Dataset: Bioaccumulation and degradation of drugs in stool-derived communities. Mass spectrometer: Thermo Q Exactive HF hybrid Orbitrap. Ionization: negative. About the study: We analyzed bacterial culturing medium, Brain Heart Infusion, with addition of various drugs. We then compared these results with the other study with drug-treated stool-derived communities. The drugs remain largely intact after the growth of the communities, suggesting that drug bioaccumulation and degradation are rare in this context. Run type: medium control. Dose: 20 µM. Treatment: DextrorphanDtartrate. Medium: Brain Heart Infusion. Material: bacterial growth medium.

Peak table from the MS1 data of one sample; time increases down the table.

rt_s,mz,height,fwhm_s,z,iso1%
133,162.830,6.1e5,4,-,-
133,92.927,5.9e5,5,-,-
133,94.924,5.6e5,4,-,-
133,164.796,5.3e5,3,-,-
133,166.017,5.0e5,2,-,-
133,338.128,5.0e5,2,-,-
133,324.157,4.9e5,7,-,-
133,127.025,4.7e5,2,-,-
133,272.126,4.7e5,2,-,-
133,602.332,4.6e5,2,-,-
133,360.133,4.4e5,2,-,-
133,234.044,4.4e5,3,-,-
133,344.219,4.0e5,4,-,-
133,98.798,3.8e5,2,-,-
133,116.017,3.7e5,3,-,-
133,469.230,3.4e5,3,-,-
133,594.289,3.4e5,2,-,-
133,230.067,3.3e5,3,-,-
133,98.800,3.3e5,2,-,-
133,172.842,3.1e5,4,-,-
133,185.165,3.0e5,4,-,-
133,214.072,3.0e5,3,-,-
133,473.254,2.9e5,2,-,-
133,382.193,2.8e5,1,-,-
133,269.037,2.8e5,3,-,-
133,285.146,2.8e5,3,-,-
133,201.088,2.7e5,4,-,-
133,333.131,2.7e5,3,-,-
133,292.096,2.6e5,2,-,-
133,319.094,2.6e5,4,-,-
133,226.108,2.6e5,2,-,-
133,372.156,2.6e5,2,-,-
133,289.141,2.6e5,3,-,-
133,192.033,2.5e5,2,-,-
133,320.125,2.5e5,2,-,-
133,352.128,2.4e5,5,-,-
133,413.204,2.4e5,8,-,-
133,348.193,2.3e5,3,-,-
133,301.141,2.2e5,3,-,-
133,340.125,2.1e5,2,-,-
133,504.224,2.1e5,4,-,-
133,170.833,2.1e5,4,-,-
133,435.238,2.0e5,2,-,-
133,256.060,2.0e5,2,-,-
133,322.111,1.9e5,2,-,-
133,74.536,1.8e5,2,-,-
133,292.071,1.8e5,1,-,-
133,233.060,1.8e5,3,-,-
133,293.091,1.7e5,3,-,-
133,111.008,1.6e5,5,-,-
133,551.285,1.5e5,2,-,-
133,74.535,1.4e5,3,-,-
133,308.102,1.3e5,4,-,-
133,564.260,1.4e6,2,1,23
133,687.421,7.4e5,3,1,43
133,132.946,6.3e5,4,-,-
133,210.931,6.0e5,2,-,-
133,482.299,5.2e5,2,-,-
133,429.182,5.0e5,4,-,-
133,183.015,4.6e5,3,-,-
133,384.169,3.3e5,2,-,-
133,227.033,3.2e5,2,-,-
133,465.194,2.9e5,2,-,-
133,236.929,2.8e5,3,-,-
133,174.839,2.7e5,4,-,-
133,254.151,2.7e5,2,-,-
133,185.031,2.6e5,4,-,-
133,134.943,2.5e5,3,-,-
133,164.832,2.4e5,2,-,-
133,301.070,2.3e5,4,-,-
133,266.129,2.1e5,3,-,-
133,386.157,2.1e5,5,-,-
133,83.530,1.9e5,3,-,-
133,66.284,1.9e5,3,-,-
133,66.283,1.9e5,3,-,-
133,255.035,1.8e5,3,-,-
133,83.529,1.7e5,3,-,-
133,268.089,1.7e5,3,-,-
133,468.247,1.7e5,5,-,-
133,427.185,1.5e6,4,-,-
133,89.024,1.3e6,3,-,-
133,160.802,1.3e6,4,-,-
133,153.868,1.2e6,4,-,-
133,155.865,7.3e5,4,-,-
133,417.218,6.7e5,3,-,-
133,372.145,4.7e5,2,-,-
133,230.153,4.6e5,3,-,-
133,174.946,4.0e5,3,-,-
133,285.076,3.0e5,3,-,-
133,274.141,2.9e5,3,-,-
133,164.872,2.9e5,3,-,-
133,168.832,2.8e5,4,-,-
133,270.146,2.7e5,2,-,-
133,651.326,2.5e5,3,-,-
133,264.099,2.0e5,4,-,-
133,371.230,1.4e5,3,-,-
134,134.894,1.3e6,3,-,-
134,290.139,8.6e5,3,-,-
134,453.195,6.9e5,3,1,21
134,327.135,4.5e5,3,-,-
134,140.975,4.3e5,3,-,-
134,326.115,3.8e5,2,-,-
134,261.055,3.3e5,4,-,-
134,89.969,2.5e5,3,-,-
134,328.113,2.4e5,2,-,-
134,292.136,2.0e5,2,-,-
134,368.102,4.8e5,3,-,-
134,332.126,4.5e5,3,-,-
134,72.942,4.5e5,3,-,-
134,87.972,2.4e5,3,-,-
134,300.076,1.7e5,2,-,-
134,144.969,1.4e5,3,-,-
135,82.971,1.3e6,3,-,-
135,329.127,1.2e6,3,1,24
135,70.945,5.6e5,3,-,-
135,136.891,5.0e5,3,-,-
135,158.045,3.7e5,3,-,-
135,142.972,3.4e5,3,-,-
135,279.099,3.4e5,3,-,-
135,195.976,3.1e5,3,-,-
135,183.082,2.8e5,5,-,-
135,265.083,2.6e5,2,-,-
135,193.979,2.6e5,2,-,-
135,78.958,1.9e5,3,-,-
135,115.920,1.6e5,4,-,-
135,135.894,1.6e5,3,-,-
135,221.024,7.4e5,2,-,-
135,251.059,6.9e5,2,-,-
135,215.082,5.3e5,2,-,-
135,157.862,2.0e5,4,-,-
135,163.424,1.9e5,3,-,-
135,154.849,1.8e5,2,-,-
135,160.270,1.7e5,3,-,-
135,285.157,1.4e5,3,-,-
136,200.067,8.4e5,2,-,-
136,328.094,7.4e5,2,-,-
136,362.185,6.2e5,2,1,22
136,299.102,6.0e5,2,-,-
136,159.845,6.0e5,5,-,-
136,370.154,5.5e5,3,-,-
136,334.177,5.5e5,3,-,-
136,488.262,5.4e5,3,-,-
136,170.056,4.8e5,2,-,-
136,164.798,4.6e5,4,-,-
136,228.037,4.5e5,2,-,-
136,423.181,4.4e5,2,-,-
136,125.872,4.1e5,2,-,-
136,373.177,3.2e5,2,-,-
136,425.193,2.9e5,2,-,-
136,290.104,2.9e5,2,-,-
136,245.078,2.2e5,3,-,-
136,146.045,2.1e5,5,-,-
136,197.758,2.1e5,2,-,-
136,88.003,1.7e5,5,-,-
136,231.044,1.6e5,6,-,-
136,170.870,1.3e5,6,-,-
136,369.178,1.4e6,2,-,-
136,259.816,1.4e6,1,-,-
136,207.836,1.4e6,1,-,-
136,286.141,1.3e6,2,-,-
136,182.031,1.3e6,2,-,-
136,205.839,1.2e6,1,-,-
136,245.114,1.1e6,2,-,-
136,252.057,9.9e5,2,-,-
136,217.030,8.4e5,5,-,-
136,527.192,6.7e5,1,-,-
136,164.875,6.6e5,5,-,-
136,300.157,6.3e5,2,-,-
136,247.049,6.2e5,1,-,-
136,231.931,5.5e5,2,-,-
136,231.098,5.5e5,4,-,-
136,320.102,4.7e5,1,-,-
136,164.002,4.5e5,2,-,-
136,209.833,4.4e5,1,-,-
136,442.231,4.3e5,2,-,-
136,449.181,4.1e5,2,-,-
136,152.002,4.0e5,2,-,-
136,462.247,3.8e5,2,-,-
136,330.167,3.6e5,2,-,-
136,407.152,3.5e5,2,-,-
136,256.822,3.4e5,1,-,-
136,197.860,3.3e5,2,-,-
136,309.109,3.2e5,2,-,-
136,322.117,3.0e5,2,-,-
136,129.038,2.9e5,5,-,-
136,328.151,2.5e5,2,-,-
136,212.056,2.5e5,4,-,-
136,257.114,2.4e5,5,-,-
136,247.075,2.3e5,3,-,-
136,491.215,2.2e5,2,-,-
136,195.862,2.2e5,2,-,-
136,213.017,2.0e5,2,-,-
136,407.207,1.9e5,5,-,-
136,479.265,1.8e5,2,-,-
136,299.016,1.8e5,6,-,-
136,247.040,1.8e5,2,-,-
136,102.019,1.5e5,4,-,-
136,398.193,1.3e5,3,-,-
136,89.023,1.4e6,3,-,-
136,215.067,5.6e5,2,-,-
